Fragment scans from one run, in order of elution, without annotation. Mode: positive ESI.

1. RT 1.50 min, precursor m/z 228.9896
strong (>30%): 211.9714 148.0743 121.0598 120.0535 119.0474
medium (5-30%): 226.9917 214.8523 213.9632 212.9690 198.9504 197.9499 186.9575 184.9624 173.0484 148.1027 147.0698 141.9230 136.9413 133.0452 131.0511 128.9567 126.0378 121.0302 118.9658 107.0487 106.0422 102.9541 93.0401

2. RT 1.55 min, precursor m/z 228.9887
strong (>30%): 228.9877 226.9973 211.9702 148.0742
medium (5-30%): 213.9663 212.9719 209.9614 196.9595 186.9573 177.9308 167.9552 160.9324 159.0419 149.9887 149.0780 147.0685 146.9575 131.0010 129.0720 121.0631 120.0556 119.0489 118.9459 118.0362 116.0703 106.0442 101.9630 92.0408

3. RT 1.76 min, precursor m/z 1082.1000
strong (>30%): 161.1069 144.0808
medium (5-30%): 1058.9902 1022.9065 1022.6137 944.0048 931.6331 828.7533 790.0289 528.4080 505.8532 163.1082 162.1084 145.0889

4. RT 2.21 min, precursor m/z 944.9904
strong (>30%): 944.9980
medium (5-30%): 942.5200 941.4572 940.3889 939.1505 929.9255 828.7079 735.7404 718.2957 685.8466 574.0060 510.2855

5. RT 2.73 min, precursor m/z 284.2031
strong (>30%): 226.1013 225.0990
medium (5-30%): 280.9422 268.9998 250.0926 237.1130 232.9483 225.0282 224.0948 215.8949 197.9383 197.1011 197.0646 178.9623 175.1227 171.0201 170.0611 152.9868 151.0043 147.9895 143.0823 141.0637 139.9949 137.0065 134.9447 131.9731 131.0010 110.0739

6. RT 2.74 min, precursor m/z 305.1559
strong (>30%): 305.1573
medium (5-30%): 303.2268 266.0345 256.9912 241.9612 237.1100 232.8026 230.1382 212.9226 212.0204 208.0632 204.1064 202.9536 197.0965 191.9725 190.8959 182.9512 175.1149 173.0903 169.0919 167.0820 167.0125 159.0645 142.0511 134.1033 121.1025 120.0798 114.9179

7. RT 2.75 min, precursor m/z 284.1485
strong (>30%): 226.1032 225.1016
medium (5-30%): 264.1939 257.1221 255.0806 245.9087 239.0569 234.9413 224.8999 210.9265 200.8779 192.9582 189.1210 181.0182 175.9190 170.9462 158.9967 153.1001 144.0481 140.0751 133.0843 131.0056 128.9884 124.9832 120.0732 120.0449 110.0718 91.0241

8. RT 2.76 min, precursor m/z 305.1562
strong (>30%): 305.1568
medium (5-30%): 280.9391 275.1451 261.1299 256.0638 253.1550 240.1075 239.0755 229.1160 218.8940 212.0814 202.9679 199.0657 198.9478 191.0693 188.1125 183.0052 178.0983 148.9742 144.9093 139.0478 132.8962 128.0004 125.0055 117.0720 113.0673 107.0838 95.0860

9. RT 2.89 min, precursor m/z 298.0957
strong (>30%): 136.0607
medium (5-30%): 277.0962 276.9041 250.0645 244.1704 237.1132 228.0297 218.0027 209.9392 208.1409 196.8508 187.1148 183.0348 179.0104 178.0637 170.0561 166.0803 159.0821 153.0140 142.0630 139.0360 138.0662 137.0628 129.1038 122.0923 119.0379 107.0508 94.0487

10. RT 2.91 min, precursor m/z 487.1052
strong (>30%): 255.0476
medium (5-30%): 330.8170 323.9573 302.1777 272.1787 257.0451 256.0527 255.1019 225.1149 211.0566 177.9229 120.0841 109.0325
weak (<5%): 431.0998 353.0716 347.8371 341.0631 323.6637 309.1539 281.1192 274.0633 243.1328 240.0334 212.0524 198.0833 168.0429 161.1041 104.0657

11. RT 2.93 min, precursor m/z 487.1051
strong (>30%): 255.0469
medium (5-30%): 256.0480 211.0578
weak (<5%): 462.2113 443.5015 443.2040 362.9296 358.9897 356.1259 355.0301 343.0839 332.0453 308.0281 295.0452 273.0579 268.1682 257.0556 253.1422 239.1220 229.1550 223.0563 217.0722 212.0627 183.1209 171.1176 170.0405 147.1676 137.0205

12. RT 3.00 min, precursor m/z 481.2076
strong (>30%): 241.1086
medium (5-30%): 445.1919 422.6661 392.1464 388.9920 385.1705 381.2124 371.0116 364.7021 359.9630 350.9617 345.1289 339.1544 338.0887 325.6859 321.0693 314.9120 302.8836 288.1429 271.0305 270.1139 242.1068 232.9666 221.1225 219.0587 192.1103 181.0396 126.0511

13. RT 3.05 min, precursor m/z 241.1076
strong (>30%): 157.0757 156.0670 155.0597 130.0648
medium (5-30%): 219.0587 206.9222 197.9635 186.0735 184.0862 183.0696 181.0664 177.1300 168.0532 167.0621 166.0571 158.0833 154.0520 145.0506 140.0044 136.0275 131.0670 128.0566 117.0611 115.9249 115.0293 111.0427 104.0453 101.0787

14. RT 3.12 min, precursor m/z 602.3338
strong (>30%): 602.3309
medium (5-30%): 600.3197 587.2553 586.2429 581.7750 577.1089 571.2576 559.2067 554.3323 549.2460 521.2725 508.8699 504.2474 492.8585 480.9709 470.9588 466.0824 463.0240 455.2841 399.1905 389.1999 377.1818 367.1460 330.1654 302.1324 242.1529 174.9333 115.0394

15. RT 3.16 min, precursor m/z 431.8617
strong (>30%): 431.8643 372.7922
medium (5-30%): 416.1817 411.6671 406.1456 386.8989 386.1125 382.1340 378.9776 373.7938 370.7908 367.1577 350.9916 331.0559 300.1089 299.1649 232.1472 230.0777 209.1123 203.0330 201.1234 197.0489 187.0766 173.0798 157.9945 151.0092 134.0388 132.0715

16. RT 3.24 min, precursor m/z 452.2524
strong (>30%): 148.0725 130.0659 105.0717
medium (5-30%): 438.2025 434.9341 426.7961 398.1476 374.9048 350.8907 331.0665 303.2057 301.0748 293.0757 286.1329 282.1074 277.8550 249.0795 247.1333 241.9795 232.9300 223.0977 212.0927 205.0626 201.0978 186.1277 181.0850 160.9852 106.0831

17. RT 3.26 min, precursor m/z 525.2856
strong (>30%): 525.2863
medium (5-30%): 521.2091 479.7149 448.0054 433.8434 430.4096 408.2137 406.1495 405.9690 396.8502 393.2032 392.0517 380.9831 380.2248 345.1215 304.1144 274.8741 262.1533 262.0019 255.1217 243.1264 242.1158 230.0505 212.1246 200.1395 157.1077 136.0739 110.0968

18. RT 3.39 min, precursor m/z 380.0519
strong (>30%): 194.1028
medium (5-30%): 378.0522 356.1370 318.1696 317.8608 312.0438 273.1249 262.9370 260.9207 238.0947 232.9575 200.9230 195.1079 189.9676 188.1451 187.9623 186.9575 185.1164 184.9605 182.1150 155.0822 153.0508 150.0569 149.0482 146.0580 145.1009 120.0831 102.0575

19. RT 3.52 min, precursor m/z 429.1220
strong (>30%): 429.1217 427.1249
medium (5-30%): 427.1831 414.0892 412.0967 383.0774 333.1740 296.9420 277.1060 275.1251 261.1844 261.0976 254.0132 252.0108 216.0412 213.1318 188.1183 182.1499 176.1144 173.0961 161.0889 150.0497 136.0438 120.0798
weak (<5%): 412.1437 292.0446 215.0712 170.1131

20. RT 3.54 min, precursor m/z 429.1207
strong (>30%): 429.1194 427.1171
medium (5-30%): 397.0843 385.0718 352.0103 349.2154 347.1061 318.0986 316.0291 291.1066 282.0441 254.0041 248.0479 244.1423 242.0354 234.0675 233.0517 224.9775 222.0854 219.1177 215.1061 208.1063 206.9079 201.0783 188.1139 183.0589 179.0316 120.0797

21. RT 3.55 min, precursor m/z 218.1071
strong (>30%): 204.0266 202.0281
medium (5-30%): 208.9598 205.0167 203.1549 203.0320 183.0804 182.0839 181.0708 176.1091 173.0615 167.0587 157.0603 155.0689 147.0347 145.0147 141.0211 140.0468 139.0476 136.9716 135.0727 133.0659 132.9236 120.0863 105.9520 101.9510 100.0729
weak (<5%): 202.7835

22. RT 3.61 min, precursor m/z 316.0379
strong (>30%): 229.0201 164.0668 137.0461
medium (5-30%): 253.1833 236.0294 228.0120 227.1079 214.0596 209.1324 199.0486 198.0643 197.0470 196.0328 195.0352 175.0413 172.9773 170.0067 169.0172 164.1444 163.0598 140.9668 136.0377 135.0290 134.9922 128.0498 127.0246 125.0121 94.9948

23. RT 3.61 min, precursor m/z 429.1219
strong (>30%): 429.1195 427.1248 188.1175
medium (5-30%): 426.7677 423.1860 342.1444 312.9515 302.8387 298.1710 274.0335 268.9933 262.1599 261.1362 255.1091 254.0140 252.0067 247.0960 243.0986 231.1052 213.0852 201.1262 198.1008 193.0577 178.9916 154.0866 136.0786 129.0675 103.0551

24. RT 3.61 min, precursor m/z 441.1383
strong (>30%): 441.1406
medium (5-30%): 428.1172 426.1176 421.0680 400.0881 392.2608 376.8575 370.0808 359.1555 343.0063 330.9653 318.1625 268.0333 267.1230 266.0327 259.9861 256.9083 247.1054 245.9024 188.1151 184.9784 180.0954 170.1183 165.0508 152.0283 132.0715 125.0210 119.0504

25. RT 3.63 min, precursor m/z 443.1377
strong (>30%): 443.1373 441.1410 226.1370
medium (5-30%): 411.0813 406.2335 376.1890 370.1187 351.0323 325.0467 320.0215 279.1602 271.1352 267.0284 252.8601 242.0383 240.1964 238.9766 237.0883 227.0897 223.0322 215.1409 212.0868 188.9538 188.1149 186.1249 178.0953 148.0644 146.0781

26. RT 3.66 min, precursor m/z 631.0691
strong (>30%): 403.0532 238.9871 230.0064 229.0206 228.0135 197.0472 195.0319 163.0614 157.0330
medium (5-30%): 504.1320 435.6905 398.2077 391.0716 387.9373 338.0524 327.0093 308.0317 295.0336 277.0532 275.0023 260.9904 240.9787 209.0060 190.9818 173.1323 166.0496 156.9806 127.0215

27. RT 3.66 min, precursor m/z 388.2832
strong (>30%): 388.2870
medium (5-30%): 386.2770 371.2766 371.0580 370.2750 353.2700 352.2794 344.9185 344.2993 300.9095 290.0754 263.0308 255.1189 212.2090 209.0463 196.9150 196.1673 192.1767 177.1646 173.0799 170.1534 150.0522 138.1305 119.0853 112.1097 111.0974 110.0928 97.0894

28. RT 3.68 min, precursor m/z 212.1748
strong (>30%): 152.1433
medium (5-30%): 212.1751 172.1651 171.1563 170.1541 168.1485 166.0909 160.0806 154.1552 153.1443 151.8349 151.1271 149.1057 128.0637 126.1305 124.1132 120.0953 114.1270 110.0973 110.0702 109.1003 107.0860 105.0692 96.0570 95.0757 94.0682 93.0710 91.0547

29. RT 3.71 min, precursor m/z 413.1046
strong (>30%): 188.1178 174.0998
medium (5-30%): 413.1098 394.2463 337.8805 334.1938 330.1949 319.1789 306.1694 240.1537 239.0078 238.9762 236.1000 207.1000 201.1687 200.1341 193.0883 187.0713 175.1105 173.0904 172.9805 169.1024 161.0865 159.0838 151.0803 135.0847 122.0616 120.0820

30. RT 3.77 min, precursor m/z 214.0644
strong (>30%): 214.0624 207.0520 192.0405 189.1239 188.1180 175.1084 174.1039 173.0934 172.0868 167.0932 161.0940 160.0850 159.0764 146.0836 144.0678 132.0693
medium (5-30%): 209.9812 206.0505 200.0392 199.0404 188.9870 170.0691 152.0750 147.0762 145.0681 138.0709 131.0618 126.1250

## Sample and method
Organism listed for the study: Scleractinia
Mass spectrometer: maXis
Preparation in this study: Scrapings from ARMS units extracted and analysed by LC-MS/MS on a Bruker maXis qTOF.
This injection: method: maXis qTOF LC-MS; material: ARMS unit scrapings; setting: coral reef with pH gradient, Papua New Guinea
Project: Papua New Guinea pH gradient ARMS
Keywords: marine, coral, ARMS
